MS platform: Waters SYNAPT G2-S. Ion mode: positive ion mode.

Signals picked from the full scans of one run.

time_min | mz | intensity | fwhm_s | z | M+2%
16.97 | 400.987 | 8.6e2 | 29 | - | -
16.97 | 577.510 | 8.1e2 | 44 | - | -
16.97 | 281.187 | 7.9e2 | 71 | - | -
16.97 | 761.578 | 7.6e2 | 37 | - | -
16.97 | 689.213 | 7.0e2 | 32 | - | -
16.97 | 437.314 | 6.6e2 | 123 | - | -
16.97 | 793.707 | 6.0e2 | 42 | - | -
16.97 | 702.413 | 5.0e2 | 49 | - | -
17.03 | 206.118 | 1.0e3 | 189 | - | -
17.03 | 241.234 | 8.3e2 | 95 | - | -
17.03 | 238.179 | 7.6e2 | 127 | - | -
17.03 | 374.340 | 6.8e2 | 61 | - | -
17.03 | 672.528 | 6.5e2 | 86 | - | -
17.03 | 803.660 | 4.9e2 | 32 | - | -
17.03 | 609.392 | 4.6e2 | 49 | - | -
17.11 | 346.311 | 1.4e3 | 20 | - | -
17.11 | 505.105 | 1.4e3 | 135 | - | -
17.11 | 843.670 | 1.3e3 | 65 | 1 | -
17.11 | 822.760 | 9.1e2 | 83 | - | -
17.11 | 465.344 | 7.5e2 | 156 | - | -
17.11 | 818.678 | 6.1e2 | 42 | - | -
17.11 | 290.177 | 5.6e2 | 44 | - | -
17.11 | 264.196 | 5.2e2 | 98 | - | -
17.11 | 181.159 | 5.0e2 | 41 | - | -
17.11 | 347.181 | 5.0e2 | 37 | - | -
17.11 | 763.548 | 4.9e2 | 41 | - | -
17.11 | 202.181 | 4.8e2 | 46 | - | -
17.17 | 787.616 | 1.3e3 | 41 | - | -
17.17 | 519.138 | 1.3e3 | 247 | - | -
17.17 | 822.747 | 1.1e3 | 123 | 1 | -
17.17 | 283.175 | 1.1e3 | 225 | - | -
17.17 | 764.546 | 8.8e2 | 32 | 1 | -
17.17 | 441.319 | 8.3e2 | 83 | - | -
17.17 | 509.455 | 7.4e2 | 78 | - | -
17.17 | 733.543 | 7.1e2 | 79 | - | -
17.17 | 490.054 | 6.4e2 | 78 | - | -
17.17 | 570.457 | 6.4e2 | 65 | - | -
17.17 | 382.254 | 6.3e2 | 61 | - | -
17.17 | 363.306 | 6.1e2 | 29 | - | -
17.17 | 411.373 | 5.7e2 | 57 | - | -
17.17 | 776.576 | 5.2e2 | 86 | - | -
17.17 | 550.491 | 4.7e2 | 32 | - | -
17.17 | 445.266 | 4.7e2 | 29 | - | -
17.17 | 111.092 | 4.1e2 | 42 | - | -
17.25 | 762.217 | 8.4e3 | 213 | 1 | -
17.25 | 614.190 | 1.1e3 | 34 | - | -
17.25 | 750.524 | 1.0e3 | 57 | - | -
17.25 | 841.655 | 1.0e3 | 46 | - | -
17.25 | 228.103 | 9.9e2 | 152 | - | -
17.25 | 277.104 | 8.8e2 | 74 | - | -
17.25 | 614.168 | 8.6e2 | 54 | - | -
17.25 | 614.484 | 8.5e2 | 127 | - | -
17.25 | 309.220 | 8.3e2 | 34 | - | -
17.25 | 399.358 | 6.8e2 | 25 | - | -
17.25 | 773.584 | 6.6e2 | 69 | - | -
17.25 | 459.280 | 6.2e2 | 57 | - | -
17.25 | 846.651 | 5.4e2 | 37 | - | -
17.25 | 651.146 | 5.3e2 | 46 | - | -
17.25 | 533.341 | 5.1e2 | 17 | - | -
17.31 | 133.087 | 2.0e3 | 271 | - | -
17.31 | 371.227 | 1.7e3 | 223 | - | -
17.31 | 705.124 | 9.6e2 | 53 | - | -
17.31 | 600.467 | 9.5e2 | 157 | - | -
17.31 | 693.178 | 7.3e2 | 227 | - | -
17.31 | 284.295 | 5.7e2 | 139 | - | -
17.31 | 811.602 | 5.3e2 | 20 | - | -
17.31 | 371.323 | 5.1e2 | 29 | - | -
17.31 | 180.102 | 4.4e2 | 41 | - | -
17.31 | 207.150 | 4.0e2 | 29 | - | -
17.37 | 844.680 | 1.1e3 | 29 | - | -
17.37 | 813.629 | 7.6e2 | 20 | - | -
17.37 | 808.726 | 7.2e2 | 32 | - | -
17.37 | 540.446 | 6.4e2 | 147 | - | -
17.37 | 822.735 | 6.3e2 | 37 | - | -
17.37 | 267.999 | 6.0e2 | 69 | - | -
17.37 | 658.505 | 5.2e2 | 32 | - | -
17.37 | 700.563 | 4.7e2 | 29 | - | -
17.37 | 325.329 | 4.6e2 | 50 | - | -
17.37 | 459.484 | 4.5e2 | 42 | - | -
17.45 | 306.309 | 1.5e3 | 29 | - | -
17.45 | 710.206 | 1.3e3 | 90 | - | -
17.45 | 764.224 | 1.0e3 | 32 | - | -
17.45 | 261.133 | 9.8e2 | 98 | - | -
17.45 | 564.358 | 8.9e2 | 242 | - | -
17.45 | 193.146 | 7.8e2 | 403 | - | -
17.45 | 834.754 | 7.6e2 | 41 | 1 | -
17.45 | 839.640 | 6.9e2 | 20 | - | -
17.45 | 482.402 | 4.0e2 | 42 | - | -
17.51 | 537.165 | 4.1e3 | 254 | 1 | 24
17.51 | 399.248 | 1.3e3 | 86 | - | -
17.51 | 848.776 | 1.2e3 | 107 | - | -
17.51 | 504.114 | 1.0e3 | 46 | - | -
17.51 | 788.603 | 1.0e3 | 115 | - | -
17.51 | 668.625 | 8.1e2 | 62 | - | -
17.51 | 166.160 | 7.7e2 | 283 | - | -
17.51 | 760.573 | 7.6e2 | 98 | - | -
17.51 | 575.495 | 7.2e2 | 73 | - | -
17.51 | 801.638 | 7.1e2 | 32 | - | -
17.51 | 803.642 | 6.9e2 | 74 | - | -
17.51 | 401.238 | 5.6e2 | 46 | - | -
17.51 | 688.504 | 4.4e2 | 25 | - | -
17.59 | 214.253 | 1.7e3 | 225 | - | -
17.59 | 787.600 | 1.2e3 | 66 | - | -
17.59 | 227.201 | 9.1e2 | 272 | - | -
17.59 | 565.519 | 8.0e2 | 46 | - | -
17.59 | 342.023 | 7.9e2 | 41 | - | -
17.59 | 262.182 | 6.4e2 | 25 | - | -
17.59 | 309.193 | 5.9e2 | 37 | - | -
17.59 | 445.265 | 4.7e2 | 37 | - | -
17.59 | 842.655 | 4.4e2 | 53 | - | -
17.59 | 535.477 | 4.2e2 | 36 | - | -
17.65 | 752.245 | 1.2e3 | 41 | - | -
17.65 | 808.734 | 8.6e2 | 78 | - | -
17.65 | 843.693 | 8.4e2 | 37 | - | -
17.65 | 313.274 | 7.6e2 | 168 | - | -
17.65 | 792.671 | 7.1e2 | 198 | - | -
17.65 | 369.350 | 5.4e2 | 57 | - | -
17.65 | 347.180 | 4.9e2 | 29 | - | -
17.65 | 147.066 | 4.5e2 | 54 | - | -
17.73 | 664.459 | 2.6e3 | 66 | - | -
17.73 | 363.310 | 9.6e2 | 272 | - | -
17.73 | 476.313 | 8.4e2 | 25 | - | -
17.73 | 176.107 | 8.4e2 | 111 | - | -
17.73 | 309.189 | 7.9e2 | 227 | - | -
17.73 | 526.432 | 4.7e2 | 46 | - | -
17.73 | 761.595 | 4.5e2 | 37 | - | -
17.73 | 708.133 | 4.2e2 | 29 | - | -
17.79 | 327.201 | 2.0e3 | 127 | - | -
17.79 | 750.514 | 1.1e3 | 54 | 1 | -
17.79 | 489.058 | 1.0e3 | 61 | - | -
17.79 | 251.047 | 8.6e2 | 213 | - | -
17.79 | 224.165 | 7.9e2 | 115 | - | -
17.79 | 261.196 | 7.4e2 | 152 | - | -
17.79 | 489.317 | 4.8e2 | 25 | - | -
17.79 | 766.688 | 4.7e2 | 34 | - | -
17.79 | 789.603 | 4.0e2 | 34 | - | -
17.85 | 688.198 | 5.9e3 | 218 | - | -
17.85 | 307.201 | 1.3e3 | 103 | - | -
17.85 | 227.184 | 9.8e2 | 53 | - | -
17.85 | 520.333 | 9.2e2 | 218 | - | -
17.85 | 520.137 | 8.9e2 | 193 | - | -
17.85 | 233.081 | 8.4e2 | 37 | - | -
17.85 | 665.453 | 8.0e2 | 41 | - | -
17.85 | 835.588 | 6.2e2 | 41 | - | -
17.85 | 552.504 | 6.0e2 | 54 | - | -
17.85 | 154.123 | 5.1e2 | 29 | - | -
17.85 | 355.283 | 3.4e2 | 37 | - | -
17.93 | 607.389 | 1.3e3 | 135 | - | -
17.93 | 268.299 | 9.1e2 | 32 | - | -
17.93 | 195.123 | 8.7e2 | 176 | - | -
17.93 | 380.294 | 7.4e2 | 205 | - | -
17.93 | 349.181 | 6.5e2 | 37 | - | -
17.93 | 760.579 | 6.2e2 | 66 | - | -
17.93 | 221.137 | 5.6e2 | 32 | - | -
17.93 | 552.638 | 5.4e2 | 25 | - | -
17.93 | 702.534 | 4.9e2 | 65 | - | -
17.99 | 710.198 | 9.0e2 | 83 | - | -
17.99 | 512.410 | 6.7e2 | 57 | - | -
17.99 | 827.659 | 6.0e2 | 57 | - | -
17.99 | 584.470 | 5.9e2 | 53 | - | -
17.99 | 577.364 | 5.4e2 | 54 | - | -
17.99 | 292.190 | 5.4e2 | 34 | - | -
17.99 | 788.626 | 5.3e2 | 53 | - | -
18.07 | 536.164 | 6.9e3 | 321 | - | -
18.07 | 706.134 | 1.2e3 | 69 | - | -
18.07 | 277.190 | 9.3e2 | 135 | - | -
18.07 | 696.642 | 9.1e2 | 32 | - | -
18.07 | 299.161 | 6.9e2 | 78 | - | -
18.07 | 315.179 | 5.6e2 | 42 | - | -
18.07 | 745.543 | 5.5e2 | 24 | - | -
18.07 | 827.643 | 5.1e2 | 42 | - | -
18.07 | 765.540 | 4.9e2 | 46 | - | -
18.07 | 774.599 | 4.8e2 | 62 | - | -
18.07 | 427.384 | 4.6e2 | 57 | - | -
18.07 | 170.167 | 3.3e2 | 29 | - | -
18.13 | 237.197 | 1.7e3 | 188 | - | -
18.13 | 388.393 | 1.2e3 | 98 | - | -
18.13 | 415.253 | 1.1e3 | 218 | - | -
18.13 | 817.669 | 9.2e2 | 53 | - | -
18.13 | 407.336 | 8.6e2 | 304 | - | -
18.13 | 732.546 | 7.1e2 | 36 | - | -
18.13 | 318.280 | 6.1e2 | 22 | - | -
18.13 | 431.391 | 5.8e2 | 115 | - | -
18.13 | 399.363 | 5.3e2 | 29 | - | -
18.13 | 266.160 | 5.1e2 | 49 | - | -
18.21 | 343.296 | 1.3e3 | 304 | - | -
18.21 | 430.094 | 1.0e3 | 20 | - | -
18.21 | 259.282 | 9.6e2 | 144 | - | -
18.21 | 489.054 | 9.0e2 | 124 | - | -
18.21 | 837.250 | 8.7e2 | 37 | - | -
18.21 | 556.443 | 7.9e2 | 180 | - | -
18.21 | 527.157 | 7.6e2 | 169 | - | -
18.21 | 313.321 | 7.3e2 | 510 | - | -
18.21 | 644.497 | 7.3e2 | 83 | - | -
18.21 | 759.569 | 6.9e2 | 41 | - | -
18.21 | 813.640 | 6.7e2 | 123 | - | -
18.21 | 298.346 | 6.3e2 | 54 | - | -
18.21 | 314.281 | 3.9e2 | 29 | - | -
18.27 | 125.072 | 1.6e3 | 147 | - | -
18.27 | 608.387 | 1.2e3 | 312 | - | -
